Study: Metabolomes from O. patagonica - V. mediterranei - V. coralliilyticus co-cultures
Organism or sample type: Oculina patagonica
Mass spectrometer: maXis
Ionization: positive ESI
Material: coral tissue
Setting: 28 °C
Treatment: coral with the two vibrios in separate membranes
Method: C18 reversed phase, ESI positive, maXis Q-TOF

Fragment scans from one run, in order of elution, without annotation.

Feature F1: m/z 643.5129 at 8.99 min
641.461 312
519.503 440
518.498 538
501.494 386
500.483 999
334.302 276
303.149 231
289.143 285
280.257 249
263.252 298
262.253 707
243.174 290
126.013 285
111.079 229

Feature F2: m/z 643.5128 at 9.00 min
640.954 248
625.516 161
519.499 204
518.502 453
501.486 716
500.481 999
347.254 180
303.153 279
289.181 148
280.270 151
262.250 669
245.226 223
162.019 300
110.071 155

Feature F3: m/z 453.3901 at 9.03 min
453.391 999
451.171 24
439.349 45
393.050 20
389.848 28
343.705 45
313.259 33
301.216 53
251.237 34
210.186 25
195.064 47
193.061 37
169.022 46
129.989 52

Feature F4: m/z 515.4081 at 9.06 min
515.412 47
513.400 144
457.330 71
350.271 121
349.278 408
344.269 266
343.260 999
342.255 54
299.200 103
273.188 57
229.123 60
180.145 58
179.141 282
123.079 55

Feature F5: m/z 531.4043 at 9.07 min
529.363 63
529.214 54
407.370 54
363.242 62
351.275 65
350.275 203
349.274 999
331.271 89
297.098 58
261.253 66
235.196 57
203.124 70
180.145 118
179.142 306

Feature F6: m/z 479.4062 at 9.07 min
479.405 999
477.314 67
399.974 73
333.132 87
304.099 94
294.214 103
255.138 83
239.143 112
179.133 69
143.084 83
138.104 88
135.083 87
117.064 79
112.994 85

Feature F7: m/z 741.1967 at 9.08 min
415.033 386
359.026 389
355.069 331
341.017 387
326.965 163
300.061 257
299.060 999
281.048 660
239.093 446
225.042 262
221.084 186
167.053 215
149.045 345
147.063 155

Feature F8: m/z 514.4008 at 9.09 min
514.394 40
459.338 45
458.335 326
457.329 999
456.317 28
349.269 102
344.267 27
343.260 100
315.229 56
293.205 35
236.209 29
235.206 75
233.195 25
179.144 56

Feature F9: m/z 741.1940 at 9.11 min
361.026 176
360.029 219
359.024 750
341.019 387
326.964 193
300.060 422
299.063 999
285.009 224
281.049 321
239.094 438
225.045 320
221.088 249
167.056 267
149.041 448

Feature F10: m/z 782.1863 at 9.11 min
782.185 999
430.091 81
417.298 87
362.028 114
359.062 83
357.065 310
356.064 167
343.012 75
301.058 161
287.006 79
260.173 73
184.076 94
175.068 79
147.112 89

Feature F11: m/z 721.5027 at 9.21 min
556.460 310
385.272 544
373.228 318
371.253 206
369.239 220
360.220 248
331.186 703
321.234 230
317.175 276
316.197 236
315.190 584
303.155 999
281.119 232
166.058 218

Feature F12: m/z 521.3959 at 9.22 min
521.398 999
519.392 60
427.306 60
317.090 53
253.049 112
223.955 91
209.124 67
187.075 96
173.127 89
150.107 64
142.942 65
135.116 89
134.097 74
109.063 79

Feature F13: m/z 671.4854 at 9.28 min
359.218 838
345.196 243
341.207 332
335.253 398
331.194 874
321.238 438
319.228 287
317.169 728
303.155 999
291.157 243
289.218 245
221.114 396
217.123 354
162.019 378

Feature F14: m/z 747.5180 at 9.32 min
553.378 139
464.297 139
399.248 303
387.255 177
383.261 326
365.273 162
345.201 293
331.184 999
303.191 140
203.101 264
147.036 146
123.166 212
105.060 157
101.072 160

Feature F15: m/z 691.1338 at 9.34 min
691.134 999
436.236 175
357.074 120
356.070 105
321.243 151
319.231 86
300.071 90
287.010 117
282.046 108
281.047 90
268.991 119
225.053 137
223.066 132
126.021 125

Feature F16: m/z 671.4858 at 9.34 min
373.245 249
356.066 344
355.069 999
345.202 269
331.192 578
317.171 298
304.158 298
303.156 619
299.061 578
281.049 294
225.036 257
221.114 313
207.032 249
162.020 421

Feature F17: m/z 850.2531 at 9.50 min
429.090 271
371.098 399
361.029 117
359.033 136
357.067 135
356.073 237
355.070 999
341.017 315
300.061 119
299.062 360
285.009 193
281.051 192
223.063 128
149.044 121

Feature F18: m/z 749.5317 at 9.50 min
732.503 93
402.265 95
401.260 442
388.360 90
388.253 242
387.247 465
385.266 484
371.250 240
356.224 97
355.223 303
332.184 95
331.185 999
217.120 204
203.099 174

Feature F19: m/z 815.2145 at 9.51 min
359.025 251
357.067 367
356.076 425
355.071 999
341.020 465
299.063 736
285.012 261
281.049 441
266.997 301
239.094 871
225.043 367
221.082 504
167.052 389
149.043 492

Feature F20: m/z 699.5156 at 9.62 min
697.542 156
388.251 174
387.249 890
351.251 153
350.285 137
349.270 243
336.261 144
335.254 386
333.236 246
332.194 165
331.186 993
249.140 236
217.118 999
179.143 136

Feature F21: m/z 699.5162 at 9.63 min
402.262 115
388.258 210
387.249 812
369.233 123
363.289 120
351.249 174
349.280 226
335.255 465
332.192 166
331.186 999
303.161 127
249.145 310
218.122 127
217.119 647

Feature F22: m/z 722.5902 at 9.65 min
686.563 86
366.273 173
365.266 650
350.269 177
349.274 999
347.265 311
331.187 124
319.267 259
279.197 113
148.103 114
133.097 99
127.148 89
122.104 96
115.004 92

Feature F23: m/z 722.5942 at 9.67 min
387.266 178
365.272 779
350.267 206
349.274 999
347.254 250
331.175 224
327.234 153
309.211 185
249.178 165
223.202 290
195.137 239
167.141 154
161.131 147
117.069 169

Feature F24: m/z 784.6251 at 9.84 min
604.564 253
588.574 381
587.556 206
586.557 693
485.117 153
439.709 156
424.385 322
407.366 149
328.325 382
294.281 228
277.269 184
276.265 999
184.075 340
135.123 169

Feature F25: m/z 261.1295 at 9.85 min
261.126 999
232.860 55
230.861 64
230.107 50
228.866 79
203.054 87
187.123 82
167.107 116
117.957 80
116.972 92

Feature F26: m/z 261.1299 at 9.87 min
261.127 999
259.171 130
238.871 63
220.125 74
203.054 116
201.046 112
200.874 138
192.881 117
177.091 99
174.090 81
173.951 72
151.985 92
116.970 135
108.045 74

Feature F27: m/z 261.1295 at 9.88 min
261.128 999
259.193 95
235.876 62
233.903 65
218.023 88
206.072 80
203.052 44
202.922 38
198.093 38
175.085 55
110.076 120

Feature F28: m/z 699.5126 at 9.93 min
559.451 192
417.354 173
349.270 294
346.201 228
345.200 175
334.311 181
331.182 264
221.114 200
218.124 173
207.103 277
204.100 196
203.103 999
154.061 175
147.999 198

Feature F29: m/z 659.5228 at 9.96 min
621.406 177
369.014 143
361.185 152
343.226 999
340.293 300
339.286 487
274.949 146
271.220 128
252.095 137
235.125 122
218.119 129
190.911 132
148.006 180
125.103 137

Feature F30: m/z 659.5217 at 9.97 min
475.336 128
401.213 109
380.343 105
367.148 97
344.233 168
343.222 999
341.966 97
340.292 246
339.285 926
291.167 106
261.202 101
148.011 210
140.089 114
126.023 325

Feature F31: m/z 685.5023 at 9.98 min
373.235 311
345.193 204
336.252 189
321.232 304
318.193 155
317.168 999
295.218 138
282.870 168
221.119 272
217.120 317
192.103 136
189.085 148
162.023 367
109.097 140

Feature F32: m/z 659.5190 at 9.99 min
659.517 146
401.896 76
382.207 84
378.173 98
371.249 80
344.224 129
343.224 568
340.292 313
339.283 999
335.164 83
329.245 76
310.044 85
294.925 82
126.023 77

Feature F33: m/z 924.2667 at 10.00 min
429.090 443
373.080 169
371.101 348
359.029 381
357.066 216
356.068 455
355.074 999
300.059 144
299.065 243
285.009 269
281.055 195
266.996 269
223.068 244
167.053 160

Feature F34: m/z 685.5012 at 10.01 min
401.249 270
373.226 222
366.200 351
355.228 318
345.199 679
335.255 357
321.234 291
318.170 368
317.167 999
221.161 208
221.113 420
213.045 210
162.139 210
162.016 291

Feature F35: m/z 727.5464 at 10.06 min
624.923 142
433.210 122
401.259 151
393.238 125
387.248 529
371.261 181
361.273 142
347.260 120
335.256 133
331.191 178
317.171 141
217.119 999
157.097 120
125.065 125

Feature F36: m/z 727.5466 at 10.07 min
685.419 195
415.278 466
398.268 193
387.248 547
385.238 170
363.287 375
357.136 184
345.205 332
331.189 742
313.192 195
218.120 269
217.118 999
193.083 244
148.005 193

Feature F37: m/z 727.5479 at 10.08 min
415.273 344
402.237 156
401.268 366
387.246 678
379.275 404
371.255 192
363.283 247
345.203 790
332.200 145
331.191 999
249.145 166
217.123 639
216.107 145
179.044 143

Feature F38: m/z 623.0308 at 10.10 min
623.028 999
558.011 391
541.001 150
540.003 990
478.986 208
477.987 563
475.987 207
455.984 157
415.969 159
413.977 224
393.970 369
353.960 111
311.947 110
289.937 106

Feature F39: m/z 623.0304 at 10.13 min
623.033 999
621.421 139
558.017 391
541.015 133
540.009 936
477.988 431
475.998 135
455.987 287
416.952 86
415.973 89
413.980 114
393.972 267
331.952 149
287.950 97

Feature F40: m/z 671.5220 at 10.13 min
669.536 160
668.490 138
668.450 197
667.567 145
622.031 160
605.541 157
316.199 276
315.191 999
305.968 174
291.187 167
255.176 318
249.155 135
243.179 177
193.079 389

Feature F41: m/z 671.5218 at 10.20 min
669.419 316
668.972 215
667.774 287
533.352 207
464.297 193
414.223 240
349.279 269
321.239 263
285.150 189
272.179 232
233.116 217
221.083 203
193.081 999
151.985 205

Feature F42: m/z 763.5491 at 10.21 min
403.277 99
402.271 270
401.266 579
385.267 195
373.293 93
363.289 83
355.222 310
347.204 109
346.254 82
345.202 999
233.117 232
217.125 87
217.108 99
184.074 136

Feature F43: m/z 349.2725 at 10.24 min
349.271 270
307.238 37
294.210 59
293.208 213
193.155 52
180.144 107
179.141 999
151.111 75
147.113 32
145.098 35
135.115 34
124.086 41
123.079 288
115.955 37

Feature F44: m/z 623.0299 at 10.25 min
623.032 999
559.021 115
558.020 337
541.007 125
540.005 947
477.989 475
475.990 271
455.982 161
415.979 148
413.984 106
393.973 123
351.966 174
292.932 136
221.112 836

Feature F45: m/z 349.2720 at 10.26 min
349.269 417
331.260 32
304.273 41
293.207 309
189.157 55
180.144 93
179.142 999
165.160 33
149.095 32
135.080 32
133.098 51
123.079 210
109.104 76
97.060 40

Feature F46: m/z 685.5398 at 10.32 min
685.536 849
383.253 626
382.286 658
355.235 650
347.221 753
344.226 856
343.218 650
331.189 999
289.176 666
245.960 904
226.948 674
225.102 737
199.021 634
193.081 975

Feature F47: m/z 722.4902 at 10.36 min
686.434 67
685.431 999
665.461 20
664.448 19
663.448 73
608.398 66
607.389 221
553.335 20
552.330 85
551.328 302
497.279 39
496.269 72
495.266 234
439.206 38

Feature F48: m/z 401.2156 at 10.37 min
354.178 158
353.675 775
353.182 205
352.673 999
344.657 190
339.974 151
338.995 167
333.668 172
278.086 136
274.104 163
204.963 134
131.869 143
116.969 163
115.952 211

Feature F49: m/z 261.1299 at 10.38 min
261.129 999
218.124 69
216.885 84
202.874 93
192.873 90
190.119 88
168.085 118
166.061 121
143.970 93
132.990 85
118.972 74

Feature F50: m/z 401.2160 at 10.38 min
397.970 185
385.261 306
379.000 241
353.680 383
353.173 283
352.673 999
344.336 179
325.151 177
324.661 259
311.024 194
294.971 179
264.112 167
246.088 169
232.012 200

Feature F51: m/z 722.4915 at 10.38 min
686.434 34
685.435 999
664.463 40
663.454 70
608.393 84
607.387 130
606.908 19
552.325 75
551.332 189
497.274 20
496.269 46
495.264 221
439.199 42
273.152 18

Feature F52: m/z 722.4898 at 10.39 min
720.497 50
686.442 54
686.405 30
685.434 999
664.453 35
663.451 108
608.404 98
607.390 160
551.328 135
496.266 54
495.267 144
495.225 52
439.195 35
184.130 39

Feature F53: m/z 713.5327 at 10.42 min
711.369 180
559.534 185
409.146 220
403.294 242
402.266 252
401.263 999
391.136 252
347.260 170
346.207 242
345.201 619
260.065 174
218.120 523
217.119 712
119.961 172

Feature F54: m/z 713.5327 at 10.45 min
665.449 120
609.967 140
559.515 297
429.294 221
402.268 156
401.266 844
385.281 215
351.252 367
346.212 387
345.204 999
335.255 140
268.923 121
249.145 781
217.119 911

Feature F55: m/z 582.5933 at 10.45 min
579.673 66
543.100 71
417.362 63
413.228 97
312.279 77
300.305 70
299.309 172
283.286 112
282.279 999
281.298 311
243.088 99
216.114 77
215.021 82
206.087 58

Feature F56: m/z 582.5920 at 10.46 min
509.186 109
495.173 117
421.264 135
393.243 198
357.229 109
328.195 162
299.306 411
283.292 145
282.281 999
282.249 138
281.297 327
261.066 117
186.991 119
181.012 135

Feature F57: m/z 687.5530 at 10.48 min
685.434 363
621.408 88
520.914 57
391.182 54
372.257 187
371.254 999
347.200 52
340.291 200
339.285 835
293.038 63
227.041 47
193.004 60
151.153 49
129.984 52

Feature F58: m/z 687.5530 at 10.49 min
687.544 69
685.437 361
684.505 55
671.438 43
559.491 40
374.276 37
373.268 55
372.257 203
371.253 638
349.273 50
340.280 130
339.285 999
335.057 42
257.045 39

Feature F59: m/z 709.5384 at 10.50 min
707.169 198
664.449 179
663.451 239
607.400 317
551.335 243
401.263 744
394.262 217
393.234 802
365.300 255
363.288 205
349.279 274
345.204 999
237.197 207
221.123 615

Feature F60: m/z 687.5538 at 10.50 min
687.556 118
685.444 257
629.462 38
629.361 48
373.260 103
372.261 119
371.259 595
340.290 148
339.285 999
260.942 38
245.116 47
222.976 48
221.119 40
175.146 49
